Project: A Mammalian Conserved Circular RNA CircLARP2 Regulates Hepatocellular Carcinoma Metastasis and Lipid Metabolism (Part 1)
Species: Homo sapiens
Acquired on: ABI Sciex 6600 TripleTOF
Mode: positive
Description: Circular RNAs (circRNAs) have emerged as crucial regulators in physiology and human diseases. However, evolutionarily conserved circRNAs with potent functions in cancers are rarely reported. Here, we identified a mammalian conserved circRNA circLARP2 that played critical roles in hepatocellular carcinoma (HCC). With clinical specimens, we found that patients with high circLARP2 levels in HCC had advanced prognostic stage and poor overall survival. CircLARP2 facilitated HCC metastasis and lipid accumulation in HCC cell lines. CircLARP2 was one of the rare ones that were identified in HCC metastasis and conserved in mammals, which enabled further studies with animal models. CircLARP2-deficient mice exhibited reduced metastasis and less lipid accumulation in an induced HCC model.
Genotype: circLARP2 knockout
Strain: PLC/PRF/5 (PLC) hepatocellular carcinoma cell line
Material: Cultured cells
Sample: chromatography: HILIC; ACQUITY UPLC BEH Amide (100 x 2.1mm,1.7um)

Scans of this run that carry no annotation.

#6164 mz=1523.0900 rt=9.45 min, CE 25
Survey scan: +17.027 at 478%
mz|Intensity
86.0968|3
124.9998|1
184.0728|100
185.0765|7
732.5526|3
733.5555|3
758.5674|10
759.5709|10

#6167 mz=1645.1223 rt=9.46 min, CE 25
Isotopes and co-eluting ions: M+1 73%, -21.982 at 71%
mz|Intensity
86.0968|2
125.0001|1
184.0730|100
301.8133|1
732.5564|2
758.5677|18
782.5644|1

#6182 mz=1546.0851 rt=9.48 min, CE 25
mz|Intensity
86.0968|5
124.9999|1
146.9814|3
184.0729|100
185.0766|5
186.0773|3
198.0884|2
597.4828|2
598.4894|1
722.4795|1
758.5662|2
780.5483|2
781.5551|3
782.5663|16

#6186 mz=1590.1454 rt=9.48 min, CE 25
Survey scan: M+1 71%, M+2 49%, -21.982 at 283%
mz|Intensity
86.0968|4
104.1072|1
124.9998|1
184.0729|100
198.0887|2
758.5679|2
782.5677|9
808.5837|9
832.5825|2
1590.1455|3

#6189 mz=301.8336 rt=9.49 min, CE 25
mz|Intensity
127.0750|25
240.2321|32
267.1940|100

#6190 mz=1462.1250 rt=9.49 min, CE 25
mz|Intensity
86.0968|3
104.1072|1
124.9998|1
184.0729|100
185.0766|4
198.0886|2
703.5688|1
704.5597|8
758.5678|6
759.5726|2
1462.1233|3

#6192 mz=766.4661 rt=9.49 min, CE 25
mz|Intensity
86.0968|3
124.9997|1
184.0729|100
577.5189|2
624.5078|1
625.5099|12
766.4578|4

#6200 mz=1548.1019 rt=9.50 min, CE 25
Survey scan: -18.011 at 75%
mz|Intensity
86.0968|3
124.9997|1
184.0728|100
758.5673|20
790.5734|2

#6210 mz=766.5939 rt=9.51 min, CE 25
mz|Intensity
86.0968|3
124.9999|1
184.0729|100
577.5180|4
625.5106|8
766.5889|5

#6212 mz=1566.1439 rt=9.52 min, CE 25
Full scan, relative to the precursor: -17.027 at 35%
mz|Intensity
86.0968|4
104.1072|1
124.9998|1
184.0728|100
198.0885|2
758.5676|11
808.5832|11
1566.1437|3

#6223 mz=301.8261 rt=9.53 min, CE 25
mz|Intensity
123.8886|37
127.0752|41
203.1778|50
239.1989|47
240.2306|40
249.1852|44
267.1938|100
299.8151|37

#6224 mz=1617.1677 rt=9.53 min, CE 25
mz|Intensity
86.0968|4
104.1072|1
124.9997|1
184.0729|100
185.0765|6
198.0887|2
808.5834|11
809.5864|11
1617.1644|3

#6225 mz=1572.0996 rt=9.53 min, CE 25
mz|Intensity
86.0967|5
146.9816|3
184.0728|100
185.0763|4
186.0776|2
597.4813|2
598.4866|2
721.4766|1
722.4791|2
780.5499|3
781.5526|4
782.5652|13
790.5717|5
808.5831|3

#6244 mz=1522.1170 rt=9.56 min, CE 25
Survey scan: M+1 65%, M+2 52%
mz|Intensity
86.0968|4
124.9998|1
184.0728|100
198.0885|2
732.5521|13
790.5724|10
1522.1187|2

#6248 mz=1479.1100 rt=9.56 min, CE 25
mz|Intensity
86.0968|3
104.1073|1
124.9997|1
184.0728|100
185.0764|7
198.0885|2
720.5524|7
721.5556|6
758.5677|6
759.5712|7
1479.1155|5

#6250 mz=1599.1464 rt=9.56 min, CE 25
mz|Intensity
86.0968|4
104.1072|1
124.9998|2
184.0728|100
185.0764|6
198.0885|2
790.5724|5
791.5762|5
808.5834|6
809.5864|7
1599.1536|2

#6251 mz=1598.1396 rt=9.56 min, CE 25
mz|Intensity
86.0968|4
104.1072|1
124.9998|2
184.0728|100
198.0885|2
790.5725|10
808.5833|12
1598.1498|2

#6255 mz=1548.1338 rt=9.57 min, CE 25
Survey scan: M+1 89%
mz|Intensity
86.0968|4
124.9998|2
184.0728|100
198.0885|2
758.5677|11
790.5726|10
1548.1328|2

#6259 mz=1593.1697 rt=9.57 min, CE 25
mz|Intensity
86.0968|4
104.1072|1
124.9998|2
184.0729|100
185.0765|6
198.0886|2
758.5677|6
759.5715|5
834.5997|5
835.6021|6
1593.1646|3

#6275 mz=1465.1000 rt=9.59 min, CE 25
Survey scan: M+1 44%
mz|Intensity
86.0968|3
124.9997|1
184.0728|100
185.0764|8
198.0885|2
732.5521|12
733.5555|12
1465.1027|4

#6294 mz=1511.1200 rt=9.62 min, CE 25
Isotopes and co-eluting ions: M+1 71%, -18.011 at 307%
mz|Intensity
86.0968|4
104.1072|1
124.9998|1
184.0728|100
185.0764|6
198.0884|2
720.5525|6
721.5571|6
790.5727|6
791.5761|7
1511.1216|3

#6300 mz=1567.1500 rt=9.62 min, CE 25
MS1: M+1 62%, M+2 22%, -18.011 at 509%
mz|Intensity
86.0968|4
104.1072|1
124.9998|2
184.0729|100
185.0764|7
198.0886|2
732.5525|1
758.5677|5
759.5713|5
808.5836|5
809.5864|5
835.5999|1
1567.1473|3

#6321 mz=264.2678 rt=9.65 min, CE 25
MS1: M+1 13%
mz|Intensity
82.0655|1
264.2679|100

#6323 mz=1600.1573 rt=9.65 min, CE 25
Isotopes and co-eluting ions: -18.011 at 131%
mz|Intensity
86.0968|4
104.1072|1
124.9996|1
184.0728|100
185.0764|3
198.0886|2
784.5826|7
791.5760|1
809.5851|1
816.5873|7
1600.1614|2

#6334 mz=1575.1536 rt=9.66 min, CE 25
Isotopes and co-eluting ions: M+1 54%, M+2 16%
mz|Intensity
86.0968|4
124.9998|2
184.0729|100
185.0765|6
198.0886|2
758.5677|5
759.5712|5
784.5827|1
785.5862|1
790.5731|1
791.5753|1
816.5883|5
817.5917|6
1575.1534|2

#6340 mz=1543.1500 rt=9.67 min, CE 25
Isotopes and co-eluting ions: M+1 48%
mz|Intensity
86.0968|4
104.1072|1
124.9998|1
184.0729|100
185.0765|6
198.0885|2
758.5678|6
759.5712|6
784.5833|6
785.5869|7
1543.1473|4

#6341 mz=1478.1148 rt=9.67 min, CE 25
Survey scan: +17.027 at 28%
mz|Intensity
86.0968|3
104.1072|1
124.9998|1
184.0729|100
198.0885|2
720.5525|10
758.5677|11
1478.1123|4

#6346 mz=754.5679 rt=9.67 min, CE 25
mz|Intensity
86.0968|10
125.0000|2
146.9815|26
184.0729|100
313.2729|1
439.2219|1
549.4867|9
571.4684|28
613.5150|1
695.4609|18

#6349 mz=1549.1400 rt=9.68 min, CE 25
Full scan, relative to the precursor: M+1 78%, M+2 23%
mz|Intensity
86.0968|4
104.1072|1
124.9998|1
184.0729|100
185.0765|6
198.0885|2
732.5521|1
758.5678|6
759.5709|5
790.5726|5
791.5762|5
817.5921|1
1549.1357|3

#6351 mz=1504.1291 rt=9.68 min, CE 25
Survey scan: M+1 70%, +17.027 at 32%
mz|Intensity
86.0968|4
104.1072|1
124.9998|1
184.0728|100
198.0886|2
720.5526|3
746.5682|8
758.5677|8
784.5837|3
1504.1287|4

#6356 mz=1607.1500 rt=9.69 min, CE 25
mz|Intensity
86.0968|4
104.1072|1
124.9997|2
184.0728|100
185.0764|6
198.0885|2
790.5725|6
791.5760|5
816.5879|5
817.5912|6
1607.1610|1

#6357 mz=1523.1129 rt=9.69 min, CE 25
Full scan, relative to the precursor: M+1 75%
mz|Intensity
86.0968|4
104.1072|1
124.9997|2
184.0729|100
185.0765|9
198.0885|2
732.5524|4
733.5565|3
790.5723|3
791.5759|4
817.5912|2
818.5941|1
1523.1332|2

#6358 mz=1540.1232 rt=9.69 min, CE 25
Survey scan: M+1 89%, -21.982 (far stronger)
mz|Intensity
86.0968|6
146.9815|4
184.0728|100
185.0763|2
198.0885|4
597.4839|2
598.4875|3
722.4781|2
758.5674|7
780.5499|4
781.5536|5
782.5648|9
808.5817|3
1540.1345|4

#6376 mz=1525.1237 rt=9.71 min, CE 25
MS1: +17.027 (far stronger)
mz|Intensity
86.0968|4
104.1072|1
124.9998|1
184.0729|100
185.0765|7
198.0887|1
740.5609|1
758.5677|3
759.5714|2
766.5726|2
767.5765|2
784.5838|4
785.5872|4
1525.1367|2

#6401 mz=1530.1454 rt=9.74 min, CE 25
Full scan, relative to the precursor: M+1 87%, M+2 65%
mz|Intensity
86.0968|4
104.1071|1
124.9998|1
184.0728|100
185.0764|1
198.0886|2
746.5681|11
784.5833|11
1530.1431|4

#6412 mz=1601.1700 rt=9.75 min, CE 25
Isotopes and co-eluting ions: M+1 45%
mz|Intensity
86.0968|4
104.1072|1
124.9998|2
184.0728|100
185.0764|6
198.0886|2
784.5834|6
785.5867|6
816.5878|6
817.5913|6
1601.1689|2

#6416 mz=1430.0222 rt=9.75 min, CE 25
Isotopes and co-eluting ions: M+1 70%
mz|Intensity
81.0703|2
95.0858|3
109.1014|2
123.1168|2
184.0729|52
203.1790|3
239.2363|3
269.2251|2
313.2729|26
330.2791|2
549.4865|97
599.5018|100
690.5411|12
740.5242|4

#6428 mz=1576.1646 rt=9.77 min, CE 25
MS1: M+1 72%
mz|Intensity
86.0968|4
104.1072|1
124.9998|2
184.0729|100
185.0765|2
198.0886|2
784.5835|7
792.5885|13
1576.1652|2

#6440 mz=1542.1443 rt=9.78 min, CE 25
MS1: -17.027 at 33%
mz|Intensity
86.0968|4
104.1071|1
124.9997|1
184.0728|100
198.0885|2
758.5674|12
784.5830|12
1542.1440|4

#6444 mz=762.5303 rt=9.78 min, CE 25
mz|Intensity
86.0967|4
95.0859|2
120.9660|3
124.9998|1
164.0079|7
184.0728|100
185.0765|9
186.0773|10
187.0809|2
313.2727|2
577.5176|22
599.5023|2
621.4838|13
719.4590|4

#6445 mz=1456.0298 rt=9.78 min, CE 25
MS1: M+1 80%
mz|Intensity
81.0703|3
86.0968|3
95.0858|4
184.0729|89
203.1790|3
313.2730|23
339.2888|3
549.4869|13
575.5021|100
599.5019|89
625.5175|16
690.5417|12
740.5189|3
766.5727|7

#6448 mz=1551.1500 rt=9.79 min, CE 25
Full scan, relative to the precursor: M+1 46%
mz|Intensity
86.0968|4
104.1072|1
124.9998|2
184.0728|100
185.0764|6
198.0885|2
758.5677|4
759.5715|4
792.5885|7
793.5920|7
1551.1536|2

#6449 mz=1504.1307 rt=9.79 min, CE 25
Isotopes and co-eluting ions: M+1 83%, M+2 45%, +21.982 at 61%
mz|Intensity
86.0968|4
124.9998|1
184.0729|100
198.0885|2
575.5027|1
720.5530|7
746.5681|4
758.5678|5
784.5836|8
1504.1292|4

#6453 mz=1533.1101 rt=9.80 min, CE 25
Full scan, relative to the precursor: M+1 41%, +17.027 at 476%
mz|Intensity
86.0968|3
124.9997|1
184.0729|100
185.0765|9
186.0773|1
339.2889|1
625.5174|4
626.5210|4
747.5738|1
748.5762|1
785.5884|2
786.5900|2
792.5887|7
793.5918|8

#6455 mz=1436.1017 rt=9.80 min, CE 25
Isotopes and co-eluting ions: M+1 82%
mz|Intensity
86.0968|3
124.9998|1
184.0728|100
198.0885|2
690.5419|10
716.5578|1
720.5522|3
746.5677|11
1436.1025|4

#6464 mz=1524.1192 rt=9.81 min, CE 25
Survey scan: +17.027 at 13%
mz|Intensity
86.0968|3
104.1072|1
124.9997|1
184.0728|100
198.0885|2
690.5414|1
732.5525|5
758.5681|2
784.5845|3
792.5885|9
834.5989|1
1524.1346|2

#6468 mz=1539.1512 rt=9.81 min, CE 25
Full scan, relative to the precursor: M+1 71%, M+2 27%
mz|Intensity
86.0968|4
104.1071|1
124.9998|2
184.0728|100
185.0764|7
198.0885|2
720.5524|1
746.5680|3
747.5729|2
792.5882|5
793.5919|5
818.6033|2
819.6075|2
1539.1519|3

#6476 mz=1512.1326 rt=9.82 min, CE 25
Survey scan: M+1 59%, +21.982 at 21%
mz|Intensity
86.0968|3
104.1072|1
124.9997|1
184.0728|100
185.0764|1
198.0885|2
720.5523|7
792.5883|14
1512.1326|3

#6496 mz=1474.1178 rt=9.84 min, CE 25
mz|Intensity
86.0968|3
124.9998|1
184.0728|100
198.0886|2
690.5419|8
716.5577|2
758.5678|5
784.5835|10
1474.1189|4

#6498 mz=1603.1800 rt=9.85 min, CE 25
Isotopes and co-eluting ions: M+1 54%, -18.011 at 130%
mz|Intensity
86.0968|4
104.1072|1
124.9998|2
184.0728|100
185.0765|7
198.0885|2
784.5832|4
785.5869|4
818.6041|7
819.6072|7
1603.1837|2

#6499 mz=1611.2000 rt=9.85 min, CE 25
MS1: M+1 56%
mz|Intensity
86.0968|4
104.1072|2
124.9998|2
184.0728|100
185.0765|6
198.0886|2
792.5886|6
793.5922|6
818.6043|6
819.6073|6
1611.1896|2

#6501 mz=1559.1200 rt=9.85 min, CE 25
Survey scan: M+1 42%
mz|Intensity
86.0968|3
124.9997|1
184.0729|100
185.0764|6
625.5169|2
626.5208|2
651.5328|4
652.5361|3
766.5711|1
792.5880|9
793.5917|10
818.6013|1
819.6081|1

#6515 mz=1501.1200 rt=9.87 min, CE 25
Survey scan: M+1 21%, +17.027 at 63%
mz|Intensity
86.0968|4
104.1073|1
124.9998|1
184.0729|100
185.0766|6
198.0886|2
716.5581|4
717.5637|4
784.5839|7
785.5873|6
1501.1394|3

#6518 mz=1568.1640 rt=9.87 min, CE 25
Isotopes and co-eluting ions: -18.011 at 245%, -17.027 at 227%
mz|Intensity
86.0968|4
104.1072|1
124.9998|2
184.0729|100
185.0765|3
198.0886|2
784.5833|17
1568.1584|3

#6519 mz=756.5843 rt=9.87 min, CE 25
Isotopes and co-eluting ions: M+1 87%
mz|Intensity
86.0968|3
124.9999|1
146.9816|1
184.0729|100
185.0767|2
632.5099|1

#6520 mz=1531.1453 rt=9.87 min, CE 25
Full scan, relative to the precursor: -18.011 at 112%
mz|Intensity
86.0968|4
104.1072|1
124.9998|1
184.0729|100
185.0765|7
198.0886|2
625.5175|3
746.5681|7
747.5717|6
784.5835|6
785.5872|6
1531.1483|5

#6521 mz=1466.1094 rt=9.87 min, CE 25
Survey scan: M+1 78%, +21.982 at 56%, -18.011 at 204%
mz|Intensity
86.0968|3
104.1072|1
124.9998|1
184.0729|100
185.0764|2
198.0886|2
720.5524|12
746.5680|11
1466.1130|5

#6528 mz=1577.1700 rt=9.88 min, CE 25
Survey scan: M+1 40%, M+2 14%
mz|Intensity
86.0968|4
124.9997|1
184.0728|100
185.0764|6
198.0884|2
758.5673|2
759.5718|2
784.5827|2
785.5867|2
792.5881|4
793.5917|4
818.6042|4
819.6071|4
1577.1691|3

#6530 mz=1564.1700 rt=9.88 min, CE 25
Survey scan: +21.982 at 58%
mz|Intensity
86.0968|4
104.1072|1
124.9997|2
184.0728|100
198.0885|2
746.5677|7
818.6038|14
1564.1626|2

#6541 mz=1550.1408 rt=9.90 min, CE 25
mz|Intensity
86.0968|3
104.1072|1
124.9998|1
184.0728|100
198.0885|2
758.5670|2
766.5727|5
784.5833|10
792.5881|3
818.6032|2
834.5989|1
1550.1481|3

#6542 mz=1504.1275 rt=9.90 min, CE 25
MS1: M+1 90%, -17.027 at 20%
mz|Intensity
86.0968|4
104.1072|1
124.9998|1
184.0728|100
185.0764|1
198.0885|2
720.5526|4
746.5680|8
758.5677|8
784.5834|4
1504.1292|4

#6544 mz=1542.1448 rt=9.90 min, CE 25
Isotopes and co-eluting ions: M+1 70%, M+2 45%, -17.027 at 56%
mz|Intensity
86.0968|4
104.1072|1
124.9998|1
184.0728|100
185.0764|1
198.0886|2
758.5677|11
784.5834|11
1542.1453|4

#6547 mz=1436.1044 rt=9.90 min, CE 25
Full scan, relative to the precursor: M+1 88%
mz|Intensity
86.0968|3
124.9998|1
184.0728|100
185.0762|1
198.0885|2
690.5418|5
716.5574|6
720.5527|7
746.5677|6
1436.1031|4

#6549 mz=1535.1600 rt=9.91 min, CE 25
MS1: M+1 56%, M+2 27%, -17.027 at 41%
mz|Intensity
86.0968|4
124.9998|1
184.0728|100
185.0765|7
198.0886|2
626.5214|2
627.5250|2
716.5576|4
717.5610|3
768.5606|2
769.5589|2
818.6042|7
819.6075|8
1535.1583|3

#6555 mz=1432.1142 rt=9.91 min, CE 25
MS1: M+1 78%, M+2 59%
mz|Intensity
86.0968|3
124.9998|1
184.0728|100
198.0886|2
476.3125|1
575.5024|4
716.5573|25
1432.1056|4

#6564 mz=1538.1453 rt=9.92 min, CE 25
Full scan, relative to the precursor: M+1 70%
mz|Intensity
86.0968|4
104.1072|1
124.9997|1
184.0728|100
185.0763|1
198.0885|2
746.5679|7
792.5883|10
818.6033|1
1538.1488|2

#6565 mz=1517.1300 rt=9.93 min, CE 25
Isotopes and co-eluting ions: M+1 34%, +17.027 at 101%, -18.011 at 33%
mz|Intensity
86.0968|4
184.0728|100
185.0765|9
198.0885|2
626.5213|2
732.5526|3
733.5561|3
758.5676|5
759.5713|5
768.5572|3
769.5580|3
784.5837|2
785.5868|2
1517.1338|4

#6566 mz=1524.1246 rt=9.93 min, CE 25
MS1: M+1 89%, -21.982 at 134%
mz|Intensity
86.0968|4
104.1072|1
124.9998|1
184.0728|100
198.0887|2
716.5581|3
758.5677|10
766.5727|8
808.5830|3
1524.1348|3

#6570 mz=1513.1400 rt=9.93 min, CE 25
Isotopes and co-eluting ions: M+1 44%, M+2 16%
mz|Intensity
86.0968|4
104.1072|1
124.9998|2
184.0727|100
185.0764|7
198.0886|2
746.5683|6
747.5715|6
766.5729|5
767.5763|5
1513.1381|2

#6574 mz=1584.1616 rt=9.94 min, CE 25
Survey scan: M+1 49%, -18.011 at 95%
mz|Intensity
86.0968|4
104.1072|1
124.9998|1
184.0729|100
185.0763|1
198.0887|2
766.5726|6
792.5880|2
818.6039|12
1584.1654|2

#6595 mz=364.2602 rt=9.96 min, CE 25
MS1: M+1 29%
mz|Intensity
84.0813|2
266.2835|80
301.8392|1
364.2601|100

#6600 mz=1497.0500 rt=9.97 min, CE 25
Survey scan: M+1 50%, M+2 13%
mz|Intensity
81.0703|6
93.0702|5
95.0858|5
184.0729|43
185.0765|7
266.2835|4
279.2675|7
364.2601|43
365.2637|12
385.2726|100
386.2761|40
607.5071|7
608.5106|6
748.5536|5

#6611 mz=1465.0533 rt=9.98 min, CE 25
mz|Intensity
86.0968|3
184.0728|100
185.0764|10
364.2604|3
385.2728|7
386.2763|3
575.5023|8
576.5056|6
716.5577|3
717.5606|3
718.5706|4
719.5751|4
746.5679|2
747.5712|3

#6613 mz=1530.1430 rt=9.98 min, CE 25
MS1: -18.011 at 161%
mz|Intensity
86.0968|4
104.1072|1
124.9998|1
184.0728|100
198.0885|2
746.5678|12
784.5830|12
1530.1432|4

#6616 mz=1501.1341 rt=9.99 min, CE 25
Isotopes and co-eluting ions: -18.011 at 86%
mz|Intensity
86.0967|3
104.1071|1
124.9997|1
184.0728|100
185.0764|7
198.0885|2
386.2761|1
716.5571|5
717.5606|5
784.5828|5
785.5862|6
1501.1364|3

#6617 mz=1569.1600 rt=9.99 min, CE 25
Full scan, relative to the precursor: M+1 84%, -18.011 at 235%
mz|Intensity
86.0968|4
104.1070|1
124.9997|1
184.0728|100
185.0764|7
198.0886|2
758.5663|1
759.5695|1
784.5830|8
785.5865|8
810.5972|1
811.6029|1
1569.1630|4

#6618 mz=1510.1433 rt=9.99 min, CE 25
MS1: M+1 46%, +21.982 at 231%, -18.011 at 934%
mz|Intensity
86.0968|4
124.9998|1
184.0728|100
185.0764|7
186.0773|1
198.0885|2
692.5573|1
716.5569|2
717.5604|2
718.5711|5
792.5881|4
793.5916|3
794.5939|2
1510.1484|2

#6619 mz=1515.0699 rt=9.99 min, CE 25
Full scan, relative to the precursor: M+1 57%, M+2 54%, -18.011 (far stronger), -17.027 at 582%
mz|Intensity
86.0968|3
184.0728|100
185.0764|11
186.0774|3
339.2888|2
385.2727|4
625.5175|5
626.5213|5
747.5717|3
748.5746|2
766.5724|5
767.5759|7
768.5789|4
769.5826|2

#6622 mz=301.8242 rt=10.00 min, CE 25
mz|Intensity
195.0420|43
195.1285|47
203.1266|52
216.2181|54
239.1999|55
249.1864|54
267.1941|100
285.2044|54

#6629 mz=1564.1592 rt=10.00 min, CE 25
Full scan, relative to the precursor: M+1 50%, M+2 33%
mz|Intensity
86.0967|4
104.1071|1
124.9997|1
184.0728|100
198.0885|2
746.5681|3
772.5833|7
792.5884|7
818.6039|4
1564.1661|2

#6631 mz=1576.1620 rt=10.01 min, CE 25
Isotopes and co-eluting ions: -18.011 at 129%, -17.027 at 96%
mz|Intensity
86.0967|4
104.1072|1
124.9998|1
184.0728|100
198.0884|2
766.5728|2
784.5829|7
792.5881|7
810.5988|2
1576.1656|2

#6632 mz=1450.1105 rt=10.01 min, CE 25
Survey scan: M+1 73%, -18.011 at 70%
mz|Intensity
86.0967|3
104.1070|1
124.9997|1
184.0728|100
185.0763|2
198.0885|2
692.5568|10
704.5568|1
718.5718|2
732.5504|1
746.5695|1
758.5673|6
1450.1155|4

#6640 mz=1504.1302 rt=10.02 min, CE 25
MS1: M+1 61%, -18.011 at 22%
mz|Intensity
86.0967|3
104.1071|1
124.9997|1
184.0728|100
185.0763|2
198.0884|2
746.5677|10
758.5672|9
772.5828|1
1504.1312|4

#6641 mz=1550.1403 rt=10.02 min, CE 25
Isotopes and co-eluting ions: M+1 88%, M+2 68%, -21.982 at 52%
mz|Intensity
86.0968|4
104.1072|1
124.9997|2
184.0728|100
198.0886|2
385.2726|2
386.2762|1
746.5686|2
758.5676|4
766.5725|4
784.5830|4
792.5883|5
804.5891|2
1550.1505|3

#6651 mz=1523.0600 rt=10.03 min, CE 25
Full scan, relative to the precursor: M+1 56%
mz|Intensity
81.0703|5
91.0545|4
93.0702|6
95.0857|5
119.0855|4
184.0728|45
185.0765|7
364.2602|19
365.2635|5
385.2725|100
386.2761|39
390.2757|23
391.2789|7
633.5225|4

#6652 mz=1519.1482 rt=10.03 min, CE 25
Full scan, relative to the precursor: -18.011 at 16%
mz|Intensity
86.0968|4
104.1072|1
124.9997|1
184.0727|100
185.0764|7
198.0885|2
746.5681|6
747.5713|6
772.5836|6
773.5866|6
1519.1471|4

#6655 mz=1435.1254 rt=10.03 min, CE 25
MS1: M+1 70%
mz|Intensity
86.0968|3
104.1072|1
124.9999|1
184.0728|100
185.0764|7
198.0884|2
692.5574|2
693.5607|1
716.5575|4
717.5605|4
718.5721|7
719.5759|7
1143.7480|1
1435.1252|4

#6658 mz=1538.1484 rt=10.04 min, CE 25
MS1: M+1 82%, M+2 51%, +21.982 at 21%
mz|Intensity
86.0968|4
104.1072|1
124.9998|1
184.0728|100
198.0885|2
746.5681|9
766.5729|2
772.5842|3
792.5885|9
1538.1501|3

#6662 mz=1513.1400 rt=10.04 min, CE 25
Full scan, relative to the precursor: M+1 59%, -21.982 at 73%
mz|Intensity
86.0968|4
104.1072|1
124.9997|1
184.0728|100
185.0765|8
186.0774|1
198.0885|2
719.5758|1
746.5681|5
747.5711|5
766.5727|4
767.5760|5
1513.1404|3

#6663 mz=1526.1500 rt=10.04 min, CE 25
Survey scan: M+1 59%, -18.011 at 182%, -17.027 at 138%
mz|Intensity
86.0968|3
184.0728|100
185.0763|2
198.0883|2
364.2606|2
385.2727|5
386.2761|3
387.2792|1
637.5175|7
716.5573|6
742.5726|2
784.5829|4
810.5987|6
1526.1495|3

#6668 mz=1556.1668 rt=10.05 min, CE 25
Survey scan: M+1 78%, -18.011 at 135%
mz|Intensity
86.0968|4
104.1072|1
124.9998|1
184.0728|100
198.0886|2
746.5681|4
772.5837|7
784.5834|7
810.5991|4
1556.1609|3
